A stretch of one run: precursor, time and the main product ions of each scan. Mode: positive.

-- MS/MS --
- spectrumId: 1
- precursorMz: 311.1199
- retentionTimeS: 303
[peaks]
309.127 : 21 / 293.213 : 25 / 290.955 : 21 / 290.157 : 25
283.115 : 21 / 275.195 : 22 / 272.146 : 26 / 269.163 : 18
265.107 : 15 / 264.216 : 20 / 254.143 : 17 / 251.191 : 19
235.075 : 14 / 224.093 : 15 / 218.130 : 24 / 209.113 : 21
203.127 : 17 / 195.101 : 16 / 193.157 : 20 / 189.115 : 21
184.178 : 40 / 183.176 : 33 / 169.106 : 21 / 155.104 : 22
149.098 : 23 / 144.930 : 36 / 142.939 : 100 / 141.098 : 22
139.072 : 14 / 133.097 : 20 / 113.130 : 19 / 110.106 : 19
109.027 : 21 / 107.078 : 19 / 98.106 : 24 / 96.091 : 24

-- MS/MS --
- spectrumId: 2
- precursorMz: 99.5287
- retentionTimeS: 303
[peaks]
88.022 : 97 / 87.999 : 30 / 79.018 : 100

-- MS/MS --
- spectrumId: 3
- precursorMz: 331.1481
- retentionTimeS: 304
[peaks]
329.164 : 11 / 327.069 : 15 / 313.207 : 9 / 296.223 : 10
294.223 : 13 / 293.202 : 10 / 291.111 : 9 / 289.145 : 16
286.154 : 11 / 270.287 : 9 / 263.085 : 10 / 245.053 : 8
233.187 : 9 / 229.147 : 10 / 228.205 : 9 / 227.196 : 9
226.213 : 9 / 216.109 : 10 / 205.060 : 8 / 185.042 : 9
167.137 : 10 / 164.053 : 13 / 159.037 : 8 / 155.138 : 9
148.987 : 100 / 143.108 : 10 / 137.059 : 9 / 135.116 : 9
134.857 : 12 / 132.107 : 11 / 132.081 : 10 / 131.086 : 10
123.121 : 8 / 115.105 : 9 / 115.036 : 9 / 99.096 : 12

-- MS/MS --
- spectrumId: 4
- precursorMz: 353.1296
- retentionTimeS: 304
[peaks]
351.221 : 15 / 349.409 : 7 / 341.162 : 11 / 333.235 : 9
320.263 : 12 / 319.063 : 7 / 316.201 : 7 / 315.660 : 8
313.127 : 18 / 312.129 : 37 / 311.126 : 100 / 306.237 : 7
303.131 : 11 / 293.210 : 11 / 277.176 : 8 / 275.086 : 12
273.244 : 11 / 273.178 : 9 / 268.188 : 10 / 267.191 : 7
265.178 : 12 / 264.200 : 8 / 253.107 : 8 / 247.167 : 8
233.147 : 7 / 225.052 : 11 / 220.993 : 9 / 185.024 : 7
184.169 : 10 / 175.045 : 12 / 173.133 : 11 / 145.074 : 7
144.930 : 11 / 142.938 : 12 / 113.102 : 16 / 107.089 : 15

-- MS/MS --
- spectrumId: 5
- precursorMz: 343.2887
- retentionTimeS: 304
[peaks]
341.338 : 14 / 341.232 : 13 / 341.122 : 16 / 328.229 : 12
327.219 : 11 / 325.247 : 15 / 323.121 : 16 / 311.146 : 12
311.108 : 13 / 309.229 : 12 / 305.120 : 16 / 279.187 : 14
267.185 : 12 / 263.140 : 14 / 261.104 : 16 / 250.183 : 12
246.907 : 19 / 241.238 : 15 / 240.230 : 100 / 227.235 : 17
227.118 : 17 / 226.213 : 57 / 211.170 : 12 / 203.125 : 31
201.104 : 19 / 199.186 : 18 / 189.109 : 12 / 187.108 : 13
185.124 : 17 / 183.172 : 17 / 175.116 : 14 / 172.947 : 16
171.107 : 30 / 163.066 : 13 / 136.917 : 12 / 105.028 : 16

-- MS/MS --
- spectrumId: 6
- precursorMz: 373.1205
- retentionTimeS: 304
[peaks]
371.235 : 14 / 371.208 : 16 / 371.156 : 24 / 362.691 : 14
358.183 : 18 / 358.111 : 20 / 355.112 : 17 / 351.182 : 16
344.084 : 16 / 343.078 : 100 / 338.311 : 13 / 335.149 : 14
332.158 : 14 / 331.164 : 36 / 316.098 : 15 / 312.091 : 20
300.067 : 22 / 299.228 : 17 / 297.072 : 15 / 295.142 : 13
283.051 : 17 / 247.057 : 14 / 244.085 : 22 / 241.044 : 15
211.019 : 23 / 208.104 : 20 / 201.050 : 17 / 195.134 : 18
180.137 : 13 / 176.113 : 16 / 168.044 : 14 / 167.103 : 14
152.092 : 20 / 149.059 : 16 / 121.102 : 20 / 97.103 : 20

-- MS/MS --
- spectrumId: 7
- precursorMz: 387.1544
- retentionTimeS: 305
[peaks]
382.156 : 37 / 381.194 : 19 / 377.147 : 19 / 365.133 : 25
364.180 : 25 / 364.145 : 25 / 359.139 : 40 / 347.119 : 21
346.137 : 26 / 344.149 : 16 / 342.137 : 22 / 341.132 : 100
334.278 : 16 / 324.112 : 24 / 323.114 : 29 / 309.838 : 17
308.859 : 34 / 290.838 : 17 / 290.171 : 19 / 260.024 : 18
255.254 : 25 / 254.238 : 17 / 246.888 : 16 / 239.123 : 16
204.960 : 16 / 195.957 : 17 / 192.874 : 21 / 174.982 : 16
172.944 : 39 / 165.084 : 15 / 154.928 : 32 / 137.095 : 20
136.919 : 73 / 131.090 : 15 / 97.101 : 19 / 85.103 : 17

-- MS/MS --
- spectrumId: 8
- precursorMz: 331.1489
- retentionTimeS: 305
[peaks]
331.148 : 35 / 329.236 : 22 / 315.126 : 11 / 313.284 : 21
304.157 : 21 / 300.351 : 12 / 293.206 : 15 / 290.245 : 12
289.147 : 27 / 284.228 : 17 / 281.069 : 23 / 253.144 : 23
238.969 : 15 / 227.196 : 28 / 225.083 : 19 / 215.127 : 23
201.109 : 17 / 199.130 : 24 / 189.090 : 15 / 179.107 : 16
173.102 : 22 / 172.100 : 24 / 171.138 : 23 / 166.995 : 24
157.070 : 28 / 151.053 : 12 / 149.920 : 5 / 148.987 : 100
147.119 : 20 / 138.967 : 24 / 135.115 : 30 / 133.106 : 19
122.951 : 19 / 120.957 : 70 / 120.047 : 18 / 111.113 : 27

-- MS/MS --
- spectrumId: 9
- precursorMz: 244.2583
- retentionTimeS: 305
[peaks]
227.193 : 67 / 205.128 : 85 / 199.138 : 67 / 175.132 : 100
153.124 : 98 / 151.104 : 34 / 137.091 : 36 / 133.096 : 69
107.084 : 92

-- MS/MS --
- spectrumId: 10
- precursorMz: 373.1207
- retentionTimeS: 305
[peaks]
371.326 : 34 / 371.230 : 28 / 362.861 : 36 / 355.246 : 26
353.194 : 39 / 350.711 : 39 / 347.165 : 30 / 344.082 : 53
343.076 : 100 / 339.091 : 28 / 331.151 : 28 / 328.074 : 28
325.074 : 29 / 315.281 : 28 / 315.122 : 30 / 312.056 : 27
298.268 : 26 / 285.081 : 27 / 282.038 : 30 / 271.064 : 51
265.110 : 33 / 256.168 : 30 / 254.249 : 29 / 252.094 : 28
249.145 : 33 / 221.108 : 37 / 211.097 : 27 / 211.016 : 47
189.084 : 27 / 176.044 : 31 / 172.124 : 33 / 121.107 : 29
117.091 : 24 / 109.102 : 58 / 109.071 : 33 / 101.071 : 30

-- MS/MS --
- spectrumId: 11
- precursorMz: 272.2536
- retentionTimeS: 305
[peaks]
272.250 : 43 / 264.109 : 25 / 263.066 : 20 / 256.251 : 28
255.277 : 21 / 255.250 : 20 / 254.727 : 7 / 254.247 : 100
253.192 : 16 / 252.170 : 5 / 247.148 : 19 / 240.797 : 10
237.232 : 23 / 236.897 : 10 / 236.236 : 13 / 235.198 : 18
232.206 : 16 / 230.221 : 26 / 224.239 : 13 / 211.207 : 17
203.132 : 25 / 199.141 : 25 / 198.123 : 17 / 196.169 : 22
154.091 : 23 / 137.129 : 20 / 135.111 : 29 / 131.086 : 26
124.113 : 23 / 121.107 : 32 / 109.098 : 18 / 107.087 : 21
105.069 : 23

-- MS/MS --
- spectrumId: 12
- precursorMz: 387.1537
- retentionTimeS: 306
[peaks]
385.230 : 13 / 383.150 : 19 / 377.150 : 11 / 371.265 : 11
366.175 : 16 / 364.143 : 25 / 360.231 : 12 / 360.129 : 11
359.139 : 66 / 349.899 : 11 / 345.679 : 13 / 344.873 : 19
343.188 : 12 / 341.130 : 100 / 323.121 : 18 / 312.263 : 10
305.109 : 51 / 259.193 : 13 / 254.254 : 14 / 240.121 : 11
230.897 : 18 / 225.145 : 11 / 210.889 : 11 / 193.879 : 13
190.958 : 28 / 183.961 : 11 / 176.113 : 12 / 174.937 : 11
172.942 : 11 / 171.122 : 12 / 160.093 : 10 / 154.930 : 37
149.088 : 10 / 136.920 : 34 / 99.116 : 12 / 85.101 : 13

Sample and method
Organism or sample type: Homo sapiens
Mass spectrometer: maXis
Run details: material: hand skin swab; method: maXis Impact, ESI positive; time: 4 months after first collection (Time2); extract: ethanol-water (1:1)
Study: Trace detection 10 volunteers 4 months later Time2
